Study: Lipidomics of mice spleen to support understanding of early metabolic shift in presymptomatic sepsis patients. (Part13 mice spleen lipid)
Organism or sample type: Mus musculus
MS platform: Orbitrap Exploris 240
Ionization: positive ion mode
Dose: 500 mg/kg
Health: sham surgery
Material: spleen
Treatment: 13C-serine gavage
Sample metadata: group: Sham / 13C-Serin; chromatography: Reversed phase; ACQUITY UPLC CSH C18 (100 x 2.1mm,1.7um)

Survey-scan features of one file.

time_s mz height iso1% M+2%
881 1463.328 1.3e6 - -
881 1446.638 1.1e6 - -
881 1483.424 1.0e6 - -
881 1469.427 9.5e5 - -
881 1443.098 8.8e5 107 -
881 1428.375 8.7e5 105 -
881 1408.367 8.5e5 97 -
881 359.028 6.8e5 - -
881 1444.708 6.1e5 - -
881 1407.361 5.3e5 - -
881 1446.095 5.3e5 - -
881 1458.414 5.2e5 60 -
881 1431.373 5.1e5 - -
881 268.978 4.6e5 - -
881 1444.030 3.8e5 - -
881 361.224 3.3e5 - -
881 1383.416 3.2e5 64 -
881 1192.265 3.2e5 82 -
881 740.219 3.1e5 - -
881 285.010 3.1e5 - -
881 361.107 3.1e5 73 -
881 360.608 3.0e5 - -
881 360.858 3.0e5 - -
881 1443.220 2.5e6 125 90
881 1442.169 1.7e6 126 -
881 1412.371 8.7e5 - -
881 355.070 5.9e5 - -
882 1416.278 2.0e6 127 -
882 846.695 8.2e5 46 -
882 468.390 3.7e5 - -
883 1421.275 1.1e6 50 -
883 896.713 4.8e5 57 -
884 872.710 6.5e5 50 -
885 1357.315 1.9e6 - -
885 1359.311 1.5e6 73 42
885 996.310 8.1e5 - -
885 1415.375 8.0e5 - -
885 1200.410 6.6e5 115 103
885 1172.377 3.9e5 98 105
885 1187.381 3.4e5 - -
885 966.263 1.9e6 94 93
885 997.310 1.0e6 76 47
885 1065.427 3.2e5 101 -
886 1420.275 1.7e6 - -
886 807.756 3.4e5 79 -
887 607.566 1.9e6 43 8
887 684.650 1.4e6 51 -
887 670.634 1.1e6 48 -
887 1472.337 9.7e5 137 -
887 341.305 8.9e5 27 -
887 846.293 8.1e5 - -
887 715.546 7.2e5 40 -
887 847.293 7.1e5 80 42
887 625.577 5.6e5 37 -
887 1288.105 5.0e5 77 -
887 698.666 4.0e5 47 -
887 732.539 3.3e5 - -
887 705.518 3.0e5 - -
887 668.620 3.0e5 - -
887 1308.384 4.9e5 126 109
887 1486.260 3.5e5 121 -
889 1236.324 3.6e5 77 50
889 892.279 3.4e5 61 -
889 1234.322 3.2e5 - -
890 688.640 7.2e5 53 -
891 1370.183 3.9e6 70 48
891 1368.183 2.3e6 118 -
891 1425.247 1.7e6 117 100
891 1424.246 1.2e6 - -
891 1250.234 1.1e6 111 73
891 1303.419 8.1e5 - -
891 1159.182 8.1e5 - -
891 634.649 7.1e5 43 -
891 1289.405 4.7e5 - -
891 1309.307 4.6e5 116 -
891 1185.308 4.5e5 66 81
891 1213.290 3.4e5 - -
891 1290.420 1.9e6 109 -
891 1304.427 1.5e6 115 101
891 1160.184 1.0e6 88 59
891 1249.234 8.2e5 - -
891 1263.586 8.1e5 110 79
891 1264.546 7.3e5 - -
891 1296.283 6.6e5 - -
891 1264.196 6.5e5 80 -
891 1263.198 5.9e5 123 -
891 1285.322 5.9e5 83 53
891 707.739 4.4e5 - -
891 359.029 3.5e5 - -
891 1178.208 3.0e5 - -
892 1327.320 1.6e6 54 -
892 997.310 6.1e5 63 43
892 1429.351 4.7e5 86 85
892 996.310 4.0e5 - -
892 299.062 3.9e5 - -
892 355.070 3.5e5 - -
893 1279.333 2.2e6 110 79
893 1278.332 1.7e6 - -
893 1036.341 8.0e5 104 76
893 1334.395 7.0e5 116 -
893 1204.347 5.1e5 119 -
893 1488.258 3.5e5 - -
893 1273.261 3.1e5 - -
894 1413.374 9.4e5 110 84
894 684.614 4.1e5 - -
894 650.645 3.2e6 49 17
894 672.627 2.3e6 41 15
894 632.634 9.3e5 54 -
894 723.734 8.8e5 61 18
894 1158.363 3.2e5 - -
895 919.298 4.3e5 76 43
895 1159.362 4.1e5 106 69
896 964.338 2.9e6 93 80
896 828.650 4.5e5 59 -
896 918.299 4.0e5 - -
897 758.670 2.9e6 52 13
897 1364.279 2.6e6 131 -
897 732.617 1.4e6 41 10
897 800.716 6.5e5 59 19
897 788.678 5.4e5 42 -
897 739.550 4.9e5 56 -
897 786.701 4.7e5 50 -
897 753.546 4.3e5 43 37
897 1336.247 3.4e5 103 83
898 744.654 2.2e6 52 18
898 906.299 3.2e5 81 75
898 1146.327 1.6e6 112 101
898 1340.299 6.3e5 - -
898 1338.303 3.9e5 - -
898 1203.392 3.6e5 82 56
898 794.619 3.1e5 - -
899 1398.266 2.5e6 128 -
899 1402.264 2.1e6 57 33
899 1456.329 1.2e6 - -
899 814.661 1.1e6 - -
899 834.586 1.0e6 - -
899 1454.329 8.5e5 - -
899 816.603 4.8e5 - -
899 1459.329 4.0e5 - -
900 1275.431 6.4e5 106 73
900 1274.429 4.9e5 - -
900 1447.401 5.9e5 - -
900 1384.406 5.0e5 72 -
900 1382.401 3.3e5 105 -
902 1306.312 3.3e5 75 43
902 1401.265 3.0e6 - -
902 953.763 4.7e5 149 -
903 1042.280 1.2e6 54 39
903 1040.282 1.0e6 92 -
903 1138.445 3.2e5 110 -
904 1297.348 8.0e5 89 63
904 1296.349 5.9e5 - -
904 1337.201 5.2e5 - -
904 1353.413 3.4e5 - -
905 1379.446 1.4e6 81 68
905 1364.436 1.1e6 89 109
905 1378.447 9.4e5 - -
905 838.671 5.4e5 - -
905 1337.624 4.7e5 - -
905 1377.442 3.8e5 - -
905 1261.329 3.4e5 - -
905 570.458 3.1e5 - -
905 1304.314 3.0e5 - -
906 202.078 2.4e6 - -
906 839.671 5.2e5 - -
906 203.086 5.0e5 - -
906 920.312 4.6e5 - -
906 921.313 4.6e5 85 54
906 1394.372 3.5e5 115 -
906 826.671 3.0e5 - -
906 1249.250 2.4e6 106 -
906 1340.301 1.5e6 81 53
906 1457.329 1.0e6 73 -
906 1455.330 1.0e6 - -
906 1279.367 4.6e5 119 62
907 1352.344 1.1e6 116 -
907 1408.414 3.6e5 130 -
908 1248.249 1.8e6 - -
908 870.695 4.8e5 71 -
908 875.652 3.7e5 60 -
908 926.760 3.5e5 72 -
909 1251.249 1.7e6 64 34
910 1491.008 7.6e5 94 -
910 1110.361 5.7e5 107 -
910 1492.314 3.1e5 64 35
911 1440.991 1.0e6 89 41
911 1112.360 7.2e5 49 33
911 1489.320 5.6e5 - -
912 1476.340 3.2e5 48 -
912 1038.357 1.7e6 96 81
912 990.274 3.5e5 192 -
913 1292.385 3.9e6 123 -
913 1471.960 9.9e5 102 47
913 1449.980 6.6e5 82 41
913 1349.449 4.8e5 101 85
913 1348.448 3.6e5 - -
913 670.635 3.2e5 41 -
914 675.591 4.1e5 49 -
915 841.246 1.2e6 151 -
916 1356.309 4.9e5 - -
917 1438.456 7.9e5 120 -
917 1493.022 6.6e5 89 35
917 1451.457 3.9e5 - -
917 1411.202 3.6e5 118 76
917 1412.660 3.5e5 - -
917 1279.333 3.3e5 90 66
917 1411.254 3.0e5 125 -
918 1452.463 1.0e6 124 108
918 1490.318 6.4e5 79 -
918 1488.319 4.0e5 - -
918 1212.463 3.5e5 113 -
918 1188.283 3.2e5 117 -
918 1432.361 3.0e5 105 75
919 1114.300 5.8e5 104 109
919 712.645 4.1e5 44 -
920 1426.369 5.2e5 137 -
921 1027.784 7.4e5 148 -
921 1027.283 3.4e5 - -
923 994.329 3.2e5 90 83
925 870.697 4.1e5 58 -
925 878.256 3.7e6 - -
925 1367.405 2.7e6 114 91
925 1366.404 2.0e6 - -
925 1184.378 5.3e5 112 -
925 1443.006 4.9e5 83 45
926 1128.316 3.1e6 107 107
926 1010.854 3.4e5 82 -
927 798.677 3.8e5 74 -
927 1469.022 3.1e6 91 43
927 1112.376 1.0e6 94 100
927 1473.976 6.9e5 93 44
927 1451.995 3.0e5 97 44
928 756.702 1.1e6 58 18
929 623.002 4.7e5 80 -
929 1495.037 7.9e5 82 42
930 1064.793 8.6e5 140 -
930 1064.292 3.8e5 - -
932 1230.421 2.6e6 115 -
932 1286.483 3.3e5 124 -
933 1189.317 3.3e5 102 72
935 961.819 5.4e5 71 24
935 481.413 3.9e5 67 -
937 1440.422 1.1e6 138 -
938 1101.303 3.4e5 197 -
939 1258.397 3.9e5 110 -
939 1202.335 2.0e6 118 -
940 1471.038 1.1e6 82 45
940 1475.990 3.0e5 75 40
941 1187.395 6.2e5 95 63
941 1186.394 5.2e5 - -
942 908.749 2.5e6 69 24
942 922.766 2.4e6 76 24
942 901.647 2.0e6 66 27
942 863.691 7.0e5 75 29
942 1497.053 3.8e5 95 35
943 740.676 4.0e5 57 16
944 1304.440 2.0e6 130 -
944 1361.503 3.6e5 104 80
949 637.018 3.1e5 72 -
952 1276.354 1.7e6 124 -
952 1333.416 4.4e5 99 83
952 1332.416 3.0e5 - -
952 1260.413 3.1e5 119 -
954 728.659 1.4e6 60 15
955 742.675 2.1e6 53 14
955 721.553 1.5e6 43 15
955 1378.458 1.2e6 124 -
955 683.601 1.0e6 50 18
956 989.849 4.9e5 58 19
956 495.428 3.5e5 77 -
960 824.765 1.1e6 71 20
960 898.771 6.1e5 - -
960 903.726 3.8e5 62 -
960 1212.829 4.0e5 133 -
962 1351.373 1.6e6 107 79
962 1350.373 1.1e6 - -
963 1406.435 3.2e5 137 -
964 768.708 5.2e5 45 -
966 1453.478 1.1e6 114 90
966 1452.477 7.4e5 - -
967 899.779 9.7e5 117 -
967 899.279 4.8e5 - -
970 872.771 3.8e5 63 24
970 820.738 3.1e5 56 27
970 898.785 4.3e5 - -
973 1424.391 9.2e5 135 -
973 782.724 4.2e5 55 21
975 1100.312 3.0e6 201 -
975 936.289 6.8e5 179 -
982 828.792 3.0e6 - -
982 1137.321 2.1e6 - -
982 833.747 1.1e6 - -
982 870.835 8.1e5 - -
982 913.894 4.9e5 73 -
982 849.723 4.5e5 - -
982 899.877 4.4e5 55 -
982 884.855 1.0e6 - -
982 856.818 7.5e5 - -
982 855.814 7.1e5 - -
982 817.669 3.2e5 42 -
983 973.798 1.2e6 149 -
983 796.739 9.2e5 64 19
983 973.297 5.5e5 - -
983 852.801 5.0e5 54 31
983 801.693 4.8e5 44 -
984 1498.411 4.0e5 122 -
984 822.755 4.1e5 59 -
986 874.786 8.7e5 58 27
986 900.802 6.3e5 62 -
986 848.770 5.3e5 62 -
986 879.742 3.9e5 59 21
986 930.848 3.6e5 65 26
987 892.828 9.6e5 68 25
987 905.757 3.2e5 65 27
988 1174.831 3.4e6 158 -
988 1174.331 1.5e6 - -
990 1010.307 4.9e5 197 -
992 810.755 6.1e5 55 17
992 866.818 4.0e5 57 21
992 815.710 3.2e5 64 20
994 1211.340 9.9e5 225 -
997 1047.817 7.0e5 154 -
997 1047.317 3.2e5 - -
1000 1248.850 1.8e6 160 -
1000 1248.350 7.1e5 - -
1001 824.770 1.6e6 54 16
1001 880.833 1.0e6 50 19
1001 829.726 8.2e5 57 16
1002 850.786 8.9e5 55 -
1002 876.801 8.7e5 59 -
1002 902.817 7.7e5 61 -
1002 906.847 4.9e5 57 29
1002 932.864 4.5e5 74 30
1002 855.741 4.5e5 62 17
1002 881.757 4.0e5 60 19
1002 958.880 3.9e5 67 22
1002 845.700 3.9e5 55 22
1002 866.818 3.7e5 64 20
1002 907.773 3.6e5 64 25
1005 1285.859 1.3e6 164 -
1005 1285.359 4.8e5 - -
1010 838.786 4.6e5 64 20
1010 894.849 3.7e5 61 22
1010 1322.368 3.7e5 220 -
1011 960.890 1.1e6 77 36
1012 1338.277 3.4e6 99 49
1012 675.678 2.8e6 50 16
1012 1332.317 9.8e5 - -
1012 680.634 7.6e5 48 14
1012 1354.252 6.7e5 84 51
1012 1326.279 6.5e5 97 52
1012 1026.996 4.9e5 73 -
1012 1316.295 3.9e5 104 49
1012 700.599 3.8e5 28 -
1012 1337.260 3.8e5 - -
1012 696.608 3.2e5 42 -
1013 1331.231 3.7e5 67 -
1015 1158.846 3.2e5 175 -
1015 1359.378 3.0e5 225 -
1018 852.802 8.7e5 59 15
1018 908.864 5.6e5 57 24
1018 857.757 4.6e5 54 20
1018 878.817 3.8e5 62 -
1020 1396.888 5.5e5 147 -
1026 1279.183 3.1e5 98 57
1031 1028.953 5.2e5 83 29
1033 880.833 6.1e5 61 23
1033 936.896 4.2e5 66 23
1033 885.789 3.0e5 67 19
1045 1279.182 4.2e5 94 47
1047 964.927 3.0e5 63 -
1048 908.864 4.1e5 54 20
1050 1097.015 3.0e5 86 40
1068 1195.124 1.0e6 88 39
1082 1263.187 1.8e6 98 50
1082 1284.116 3.7e5 96 58
1094 1331.250 5.4e5 103 49
1140 371.240 4.4e5 - -
1173 228.105 7.8e5 - -
1246 721.579 4.1e5 - -
1249 216.923 3.2e5 - -
1260 415.212 2.6e6 - -
1260 360.363 2.0e6 27 2
1260 810.601 7.3e5 58 -
1260 759.573 5.7e5 - -
1260 304.300 5.2e5 24 -
1260 368.425 4.8e5 32 -
1260 332.331 3.0e5 21 -
1261 295.957 6.0e5 8 -
1261 226.952 1.4e6 3 -
1261 430.914 6.6e5 - -
1261 272.944 4.9e5 16 14
1261 362.926 4.2e5 - -
1262 395.411 3.9e5 28 -
1262 498.901 3.7e5 - -
1262 566.889 3.5e5 - -
1263 288.922 7.7e5 - -
